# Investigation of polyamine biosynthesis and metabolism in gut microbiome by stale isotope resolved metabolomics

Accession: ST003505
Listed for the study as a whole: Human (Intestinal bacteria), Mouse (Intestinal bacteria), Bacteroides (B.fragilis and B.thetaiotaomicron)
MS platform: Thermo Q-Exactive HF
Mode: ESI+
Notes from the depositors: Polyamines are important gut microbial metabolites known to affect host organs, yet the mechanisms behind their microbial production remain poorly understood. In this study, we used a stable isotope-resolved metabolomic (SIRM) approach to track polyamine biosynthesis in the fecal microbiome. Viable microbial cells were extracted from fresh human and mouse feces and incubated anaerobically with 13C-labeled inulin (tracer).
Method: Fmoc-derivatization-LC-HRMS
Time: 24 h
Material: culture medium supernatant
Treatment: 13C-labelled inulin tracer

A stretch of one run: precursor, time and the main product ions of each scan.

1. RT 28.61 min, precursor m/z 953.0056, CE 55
- pk 73.0104 79.0
- pk 86.9556 71.9
- pk 88.0934 66.9
- pk 358.2808 88.2
- pk 523.1269 78.1
- pk 596.6344 99.3
- pk 694.2600 96.9
- pk 836.5066 98.2
- pk 840.3486 87.5
- pk 872.5759 100.0

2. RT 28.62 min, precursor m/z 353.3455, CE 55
- pk 140.1275 90.8
- pk 183.9274 92.1
- pk 309.9324 100.0
- pk 325.1028 92.5

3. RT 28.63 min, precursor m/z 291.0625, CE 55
- pk 76.0042 99.6
- pk 82.0448 93.0
- pk 108.9298 100.0
- pk 135.0329 98.4
- pk 178.1535 98.8

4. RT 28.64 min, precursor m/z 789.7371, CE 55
- pk 64.9718 70.7
- pk 105.0732 83.9
- pk 139.0171 71.8
- pk 185.9490 80.2
- pk 255.0805 84.5
- pk 355.1669 90.7
- pk 429.3419 78.0
- pk 758.9468 100.0

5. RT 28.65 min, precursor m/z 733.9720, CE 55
- pk 60.0387 70.4
- pk 68.8852 77.7
- pk 80.9480 93.2
- pk 115.0746 74.5
- pk 115.9976 87.3
- pk 238.8967 99.7
- pk 608.6724 100.0
- pk 644.1091 97.2

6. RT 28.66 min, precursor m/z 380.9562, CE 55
- pk 69.1618 87.5
- pk 70.6201 99.3
- pk 70.8406 88.5
- pk 78.0409 94.0
- pk 89.0596 83.6
- pk 108.9689 98.0
- pk 123.3241 93.0
- pk 125.5527 97.1
- pk 165.7871 92.9
- pk 192.7464 100.0
- pk 198.5922 95.8

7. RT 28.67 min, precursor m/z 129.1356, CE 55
- pk 89.6396 89.9
- pk 116.9328 100.0

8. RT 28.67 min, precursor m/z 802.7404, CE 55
- pk 96.1176 70.2
- pk 99.8539 78.3
- pk 161.1964 75.4
- pk 167.8604 77.6
- pk 260.8440 88.8
- pk 652.5459 73.9
- pk 735.3860 85.5
- pk 783.4862 100.0

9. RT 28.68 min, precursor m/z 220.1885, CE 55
- pk 79.1092 78.1
- pk 101.8763 81.9
- pk 113.1546 82.8
- pk 116.0739 92.2
- pk 209.1754 100.0

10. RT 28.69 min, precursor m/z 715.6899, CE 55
- pk 58.0446 76.5
- pk 83.9278 74.9
- pk 96.0170 79.6
- pk 168.9620 83.9
- pk 665.8019 100.0

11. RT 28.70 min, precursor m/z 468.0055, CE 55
- pk 56.7494 73.9
- pk 62.3646 58.4
- pk 70.8618 57.8
- pk 100.2127 60.9
- pk 107.1037 65.5
- pk 212.0894 69.9
- pk 247.3171 72.4
- pk 287.6961 92.2
- pk 449.5628 100.0

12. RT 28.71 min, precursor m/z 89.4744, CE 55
- pk 59.7818 81.0
- pk 61.8646 85.4
- pk 80.1449 99.0
- pk 81.8754 100.0
- pk 82.5902 85.8
